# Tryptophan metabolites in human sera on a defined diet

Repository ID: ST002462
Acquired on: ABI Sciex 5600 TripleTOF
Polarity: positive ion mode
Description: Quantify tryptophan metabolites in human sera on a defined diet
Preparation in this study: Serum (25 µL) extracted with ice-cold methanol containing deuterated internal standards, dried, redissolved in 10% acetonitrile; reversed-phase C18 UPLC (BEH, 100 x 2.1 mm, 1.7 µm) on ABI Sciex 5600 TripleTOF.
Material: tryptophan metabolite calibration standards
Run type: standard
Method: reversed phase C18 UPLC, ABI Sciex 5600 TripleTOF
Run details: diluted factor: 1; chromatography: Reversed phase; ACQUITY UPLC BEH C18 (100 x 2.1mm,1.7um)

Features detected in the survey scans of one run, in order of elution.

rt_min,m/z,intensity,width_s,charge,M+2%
9.28,135.939,1.3e2,18,-,-
9.28,154.983,1.2e2,21,-,-
9.28,167.125,1.2e2,30,-,-
9.28,227.165,1.2e2,62,-,-
9.28,311.186,1.2e2,14,-,-
9.28,200.097,1.1e2,21,-,-
9.28,155.987,1.1e2,11,-,-
9.28,86.104,1.1e2,21,-,-
9.28,112.086,1.1e2,39,-,-
9.28,96.053,1.1e2,16,-,-
9.28,131.943,1.1e2,12,-,-
9.28,143.097,1.0e2,21,-,-
9.28,240.121,1.0e2,30,-,-
9.28,186.005,9.9e1,23,-,-
9.28,98.068,9.8e1,34,-,-
9.28,198.099,9.7e1,32,-,-
9.28,150.092,8.9e1,21,-,-
9.28,105.964,8.6e1,30,-,-
9.28,91.020,8.0e1,18,-,-
9.28,123.128,7.6e1,34,-,-
9.28,229.169,7.0e1,14,-,-
9.28,201.029,6.7e1,16,-,-
9.28,153.142,6.6e1,25,-,-
9.28,120.093,6.3e1,34,-,-
9.32,252.133,2.1e2,25,-,-
9.32,268.135,1.3e2,55,-,-
9.32,102.100,1.3e2,14,-,-
9.32,221.178,1.2e2,30,-,-
9.32,144.997,1.1e2,48,-,-
9.32,207.973,1.0e2,41,-,-
9.32,193.106,1.0e2,92,-,-
9.32,237.139,9.9e1,32,-,-
9.32,160.977,9.1e1,21,-,-
9.32,75.951,8.6e1,34,-,-
9.32,88.083,6.5e1,32,-,-
9.32,113.117,6.3e1,168,-,-
9.32,83.056,5.9e1,23,-,-
9.32,95.961,4.0e1,48,-,-
9.35,217.029,7.8e1,21,-,-
9.39,53.847,1.3e2,34,-,-
9.39,68.998,1.2e2,37,-,-
9.39,74.065,7.9e1,126,-,-
9.39,72.085,7.0e1,37,-,-
9.43,363.123,7.4e1,21,-,-
9.47,197.106,1.0e2,48,-,-
9.47,200.115,7.3e1,25,-,-
9.47,119.098,7.2e1,28,-,-
9.51,245.909,2.2e2,7,-,-
9.51,220.206,2.0e2,14,-,-
9.51,98.992,1.5e2,21,-,-
9.51,351.350,1.4e2,21,-,-
9.51,132.016,1.3e2,30,-,-
9.51,131.999,1.3e2,16,-,-
9.51,119.968,1.2e2,39,-,-
9.51,101.069,5.7e1,16,-,-
9.55,341.136,1.8e2,12,-,-
9.55,336.170,1.7e2,28,-,-
9.55,241.133,1.3e2,16,-,-
9.55,302.181,1.3e2,34,-,-
9.55,197.937,1.2e2,25,-,-
9.55,253.135,1.1e2,16,-,-
9.55,171.167,1.0e2,30,-,-
9.55,229.244,1.0e2,32,-,-
9.55,223.093,9.9e1,14,-,-
9.55,202.133,9.2e1,12,-,-
9.55,115.099,9.1e1,21,-,-
9.55,199.191,9.1e1,21,-,-
9.55,139.054,8.4e1,46,-,-
9.55,213.912,7.9e1,30,-,-
9.55,148.109,7.4e1,21,-,-
9.55,124.052,7.2e1,71,-,-
9.55,263.160,6.9e1,16,-,-
9.55,144.975,5.7e1,28,-,-
9.58,171.119,1.8e2,37,-,-
9.58,235.159,1.2e2,14,-,-
9.58,152.085,1.2e2,12,-,-
9.58,259.922,9.3e1,16,-,-
9.58,141.084,7.7e1,25,-,-
9.58,291.190,6.5e1,23,-,-
9.58,230.129,5.9e1,16,-,-
9.62,185.006,1.6e2,30,-,-
9.62,125.107,1.5e2,44,-,-
9.62,126.066,1.3e2,25,-,-
9.62,161.114,1.3e2,23,-,-
9.62,127.973,1.2e2,25,-,-
9.62,153.072,9.7e1,57,-,-
9.62,135.130,7.5e1,18,-,-
9.62,174.098,7.1e1,18,-,-
9.62,145.049,6.5e1,21,-,-
9.62,96.668,5.9e1,53,-,-
9.62,131.942,5.0e1,18,-,-
9.66,143.950,8.1e1,48,-,-
9.70,83.945,1.2e2,57,-,-
9.70,148.949,1.1e2,18,-,-
9.70,465.505,1.1e2,18,-,-
9.70,181.104,9.3e1,46,-,-
9.70,151.089,9.2e1,25,-,-
9.70,149.075,9.2e1,30,-,-
9.70,143.048,6.5e1,53,-,-
9.74,116.985,1.1e2,25,-,-
9.74,191.957,1.0e2,23,-,-
9.74,199.115,6.6e1,16,-,-
9.78,165.109,1.4e2,14,-,-
9.78,139.977,1.3e2,23,-,-
9.78,99.089,8.6e1,9,-,-
9.78,127.088,5.5e1,14,-,-
9.85,213.137,1.7e2,16,-,-
9.85,199.132,1.1e2,16,-,-
9.85,135.093,9.8e1,41,-,-
9.85,81.058,9.3e1,46,-,-
9.85,156.058,6.7e1,34,-,-
9.97,53.942,7.9e1,16,-,-
9.97,97.073,7.2e1,53,-,-
9.97,170.114,6.1e1,21,-,-
9.97,164.160,4.4e1,9,-,-
10.01,194.139,2.2e2,34,-,-
10.01,305.196,2.2e2,21,-,-
10.01,160.979,2.1e2,11,-,-
10.01,327.118,1.9e2,18,-,-
10.01,315.219,1.9e2,18,-,-
10.01,181.142,1.9e2,9,-,-
10.01,268.137,1.9e2,23,-,-
10.01,225.136,1.7e2,14,-,-
10.01,171.098,1.6e2,48,-,-
10.01,260.914,1.5e2,14,-,-
10.01,201.031,1.5e2,11,-,-
10.01,137.075,1.4e2,18,-,-
10.01,195.142,1.4e2,30,-,-
10.01,234.122,1.4e2,14,-,-
10.01,309.244,1.3e2,32,-,-
10.01,358.249,1.2e2,34,-,-
10.01,153.105,1.1e2,7,-,-
10.01,383.342,1.1e2,11,-,-
10.01,241.915,9.6e1,14,-,-
10.01,96.052,9.1e1,44,-,-
10.01,137.107,8.4e1,18,-,-
10.01,207.159,8.1e1,14,-,-
10.01,145.049,8.1e1,18,-,-
10.01,143.005,7.4e1,51,-,-
10.01,339.311,6.6e1,23,-,-
10.01,351.350,5.8e1,23,-,-
10.04,215.150,1.3e2,23,-,-
10.04,185.115,1.0e2,41,-,-
10.08,262.889,2.2e2,30,-,-
10.08,371.148,2.2e2,14,-,-
10.08,217.182,2.1e2,18,-,-
10.08,225.941,2.1e2,14,-,-
10.08,275.921,2.0e2,21,-,-
10.08,233.108,1.7e2,11,-,-
10.08,184.905,1.7e2,11,-,-
10.08,384.350,1.6e2,9,-,-
10.08,218.891,1.6e2,11,-,-
10.08,267.153,1.6e2,14,-,-
10.08,153.143,1.5e2,16,-,-
10.08,251.194,1.5e2,25,-,-
10.08,155.018,1.4e2,25,-,-
10.08,290.894,1.4e2,9,-,-
10.08,226.209,1.3e2,14,-,-
10.08,155.986,1.2e2,23,-,-
10.08,249.139,1.2e2,23,-,-
10.08,229.244,1.2e2,23,-,-
10.08,185.006,1.1e2,32,-,-
10.08,86.947,1.1e2,11,-,-
10.08,100.120,9.9e1,25,-,-
10.08,158.168,9.6e1,30,-,-
10.08,86.103,9.6e1,76,-,-
10.08,187.980,9.5e1,37,-,-
10.08,165.082,9.4e1,16,-,-
10.08,392.340,9.1e1,32,-,-
10.08,265.900,8.7e1,18,-,-
10.08,157.138,8.6e1,23,-,-
10.08,121.978,8.4e1,28,-,-
10.08,109.074,8.0e1,32,-,-
10.08,83.055,7.3e1,34,-,-
10.08,199.192,6.6e1,14,-,-
10.08,105.080,5.0e1,46,-,-
10.12,213.134,1.8e2,12,-,-
10.12,371.362,1.5e2,18,-,-
10.12,121.039,9.3e1,92,-,-
10.12,118.951,7.1e1,14,-,-
10.12,134.085,6.8e1,51,-,-
10.16,151.128,1.9e2,28,-,-
10.16,91.512,1.6e2,46,-,-
10.16,104.964,1.4e2,25,-,-
10.16,243.912,1.4e2,21,-,-
10.16,221.176,1.4e2,23,-,-
10.16,87.951,1.4e2,30,-,-
10.16,148.949,1.4e2,9,-,-
10.16,167.126,1.1e2,37,-,-
10.16,130.099,1.1e2,39,-,-
10.16,91.019,9.3e1,18,-,-
10.16,246.890,8.5e1,18,-,-
10.16,95.961,6.4e1,18,-,-
10.20,195.124,1.0e2,25,-,-
10.20,171.167,8.6e1,28,-,-
10.20,201.094,7.6e1,16,-,-
10.20,239.191,5.5e1,18,-,-
10.20,98.069,4.9e1,14,-,-
10.20,71.995,4.5e1,34,-,-
10.24,172.882,2.0e2,14,-,-
10.24,125.107,1.1e2,25,-,-
10.27,59.052,1.2e2,48,-,-
10.27,128.083,1.0e2,37,-,-
10.27,221.141,8.1e1,32,-,-
10.27,300.181,7.9e1,21,-,-
10.27,172.116,6.4e1,32,-,-
10.27,209.178,6.3e1,16,-,-
10.27,52.008,6.3e1,30,-,-
10.27,120.093,6.1e1,30,-,-
10.27,116.938,5.6e1,28,-,-
10.27,143.048,5.4e1,23,-,-
10.31,132.976,1.5e2,9,-,-
10.31,114.066,1.2e2,18,-,-
10.31,192.160,1.1e2,30,-,-
10.35,70.996,2.2e2,48,-,-
10.35,209.141,1.2e2,71,-,-
10.35,273.201,1.2e2,37,-,-
10.35,132.015,9.7e1,14,-,-
10.35,224.096,7.8e1,18,-,-
10.35,127.088,7.1e1,18,-,-
10.35,82.020,6.1e1,87,-,-
10.35,141.106,5.7e1,23,-,-
10.35,80.003,5.6e1,23,-,-
10.39,128.981,1.9e2,16,-,-
10.39,177.073,1.5e2,14,-,-
10.39,123.128,1.3e2,18,-,-
10.39,183.097,1.2e2,25,-,-
10.43,207.160,2.1e2,18,-,-
10.43,392.337,9.5e1,23,-,-
10.43,255.264,7.2e1,18,-,-
10.43,367.219,6.2e1,18,-,-
10.43,372.147,5.1e1,21,-,-
10.47,186.006,2.2e2,18,-,-
10.47,214.204,2.0e2,14,-,-
10.47,303.922,1.8e2,51,-,-
10.47,176.992,1.6e2,16,-,-
10.47,163.128,1.5e2,28,-,-
10.47,253.208,1.4e2,28,-,-
10.47,217.887,1.3e2,37,-,-
10.47,178.142,1.2e2,51,-,-
10.47,87.932,6.7e1,28,-,-
10.47,128.120,4.5e1,14,-,-
10.50,271.149,9.5e1,28,-,-
10.50,197.176,9.2e1,18,-,-
10.50,87.051,7.5e1,41,-,-
10.50,148.949,6.3e1,51,-,-
10.54,199.118,1.9e2,39,-,-
10.54,125.107,1.5e2,14,-,-
10.54,153.107,1.4e2,37,-,-
10.54,155.099,9.6e1,16,-,-
10.58,67.033,1.2e2,51,-,-
10.58,132.078,1.2e2,51,-,-
10.58,167.092,1.1e2,23,-,-
10.58,74.943,8.1e1,69,-,-
10.58,56.015,6.8e1,71,-,-
10.62,113.045,2.2e2,18,-,-
10.62,225.139,2.2e2,18,-,-
10.62,125.998,2.1e2,12,-,-
10.62,155.019,2.1e2,16,-,-
10.62,221.140,2.0e2,14,-,-
10.62,99.053,2.0e2,14,-,-
10.62,84.951,1.9e2,9,-,-
10.62,171.118,1.9e2,46,-,-
10.62,145.050,1.8e2,21,-,-
10.62,249.178,1.8e2,18,-,-
10.62,271.189,1.8e2,16,-,-
10.62,104.018,1.8e2,46,-,-
10.62,115.951,1.5e2,14,-,-
10.62,151.938,1.5e2,16,-,-
10.62,88.083,1.4e2,14,-,-
10.62,118.948,1.4e2,12,-,-
10.62,107.095,1.3e2,11,-,-
10.62,331.250,1.3e2,39,-,-
10.62,327.183,1.3e2,18,-,-
10.62,101.068,1.3e2,16,-,-
10.62,111.091,1.3e2,28,-,-
10.62,160.114,1.3e2,14,-,-
10.62,205.183,1.2e2,21,-,-
10.62,237.140,1.2e2,28,-,-
10.62,270.313,1.2e2,64,-,-
10.62,158.134,1.2e2,30,-,-
10.62,93.077,1.1e2,11,-,-
10.62,158.018,1.1e2,16,-,-
10.62,102.022,1.0e2,14,-,-
10.62,137.110,1.0e2,76,-,-
10.62,112.085,9.9e1,39,-,-
10.62,124.051,9.6e1,32,-,-
10.62,251.154,9.5e1,16,-,-
10.62,109.075,9.0e1,21,-,-
10.62,146.947,8.7e1,18,-,-
10.62,217.184,8.5e1,32,-,-
10.62,201.990,8.2e1,21,-,-
10.62,104.080,6.1e1,32,-,-
10.66,311.185,1.0e2,44,-,-
10.66,207.121,7.2e1,23,-,-
10.70,172.010,1.5e2,37,-,-
10.70,212.904,1.5e2,25,-,-
10.70,132.975,1.1e2,39,-,-
10.70,165.082,1.1e2,23,-,-
10.70,241.136,1.1e2,23,-,-
10.70,196.122,1.0e2,30,-,-
10.70,215.915,9.3e1,37,-,-
10.70,133.042,8.3e1,37,-,-
10.70,95.961,6.5e1,18,-,-
10.70,185.003,5.9e1,11,-,-
10.73,300.183,1.4e2,18,-,-
10.73,151.127,1.2e2,37,-,-
10.73,151.090,9.1e1,11,-,-
10.73,227.125,7.8e1,11,-,-
10.77,383.345,2.1e2,14,-,-
10.77,163.092,1.8e2,32,-,-
10.77,191.958,1.6e2,53,-,-
10.77,177.073,1.6e2,11,-,-
10.77,371.362,1.5e2,11,-,-
10.77,367.349,1.5e2,18,-,-
10.77,363.124,1.4e2,23,-,-
10.77,207.160,1.2e2,18,-,-
10.77,195.159,1.1e2,14,-,-
10.77,223.088,1.1e2,18,-,-
10.77,115.102,9.9e1,28,-,-
10.77,186.242,9.6e1,71,-,-
10.77,150.043,9.6e1,14,-,-
10.77,143.095,9.1e1,34,-,-
10.77,246.892,7.9e1,14,-,-
10.77,116.938,7.9e1,23,-,-
10.77,137.977,7.7e1,30,-,-
10.77,96.669,6.7e1,21,-,-
10.77,197.934,6.4e1,16,-,-
10.77,206.049,5.8e1,37,-,-
10.77,156.905,5.7e1,23,-,-
10.81,223.934,6.2e1,9,-,-
10.85,235.159,1.8e2,28,-,-
10.85,160.978,1.3e2,18,-,-
10.85,135.093,9.7e1,18,-,-
10.85,247.922,6.6e1,21,-,-
10.89,214.922,9.1e1,21,-,-
10.89,75.951,7.9e1,90,-,-
10.89,214.115,6.7e1,18,-,-
10.89,70.069,5.9e1,18,-,-
10.89,53.943,4.4e1,18,-,-
10.93,143.948,7.1e1,37,-,-
10.96,98.069,5.0e1,34,-,-
10.96,81.058,4.5e1,18,-,-
11.00,158.170,2.2e2,11,-,-
11.00,136.125,2.2e2,23,-,-
11.00,109.110,2.1e2,11,-,-
11.00,188.077,2.1e2,18,-,-
11.00,226.207,2.0e2,46,-,-
11.00,171.097,2.0e2,14,-,-
11.00,303.922,1.9e2,14,-,-
11.00,181.953,1.9e2,16,-,-
11.00,153.072,1.7e2,11,-,-
11.00,211.125,1.6e2,30,-,-
11.00,123.128,1.6e2,14,-,-
11.00,131.131,1.5e2,14,-,-
11.00,144.080,1.4e2,11,-,-
11.00,164.159,1.4e2,12,-,-
11.00,207.198,1.4e2,14,-,-
11.00,212.906,1.2e2,11,-,-
11.00,223.193,1.2e2,41,-,-
11.00,135.057,1.2e2,11,-,-
11.00,183.122,1.2e2,28,-,-
11.00,169.141,1.2e2,21,-,-
11.00,121.113,1.2e2,9,-,-
11.00,96.052,1.1e2,14,-,-
11.00,118.948,1.1e2,11,-,-
11.00,105.963,1.1e2,94,-,-
11.00,161.114,1.0e2,11,-,-
11.00,225.175,9.8e1,16,-,-
11.00,147.965,9.8e1,14,-,-
11.00,114.064,9.6e1,16,-,-
11.00,174.002,9.0e1,41,-,-
11.00,88.118,7.5e1,16,-,-
11.00,280.127,6.7e1,14,-,-
11.00,178.179,6.7e1,14,-,-
11.00,83.056,6.4e1,18,-,-
11.00,102.022,6.1e1,14,-,-
11.00,217.182,5.9e1,18,-,-
11.04,235.196,2.2e2,74,-,-
11.04,336.172,1.7e2,16,-,-
11.04,171.120,1.4e2,21,-,-
11.04,267.154,1.4e2,18,-,-
11.04,237.138,1.3e2,21,-,-
11.04,229.167,1.2e2,21,-,-
11.04,155.987,1.1e2,30,-,-
11.04,225.936,1.1e2,39,-,-
11.04,209.104,9.9e1,23,-,-
11.04,221.143,9.7e1,60,-,-
11.04,215.114,8.9e1,25,-,-
11.04,268.135,8.6e1,18,-,-
11.04,192.972,8.2e1,14,-,-
11.04,167.124,8.0e1,46,-,-
11.04,158.020,6.6e1,23,-,-
11.19,171.117,1.8e2,9,-,-
11.19,181.104,1.7e2,37,-,-
11.19,355.158,1.7e2,30,-,-
11.19,218.954,1.3e2,37,-,-
11.19,199.115,1.3e2,18,-,-
11.19,200.098,1.2e2,12,-,-
11.19,279.195,1.1e2,18,-,-
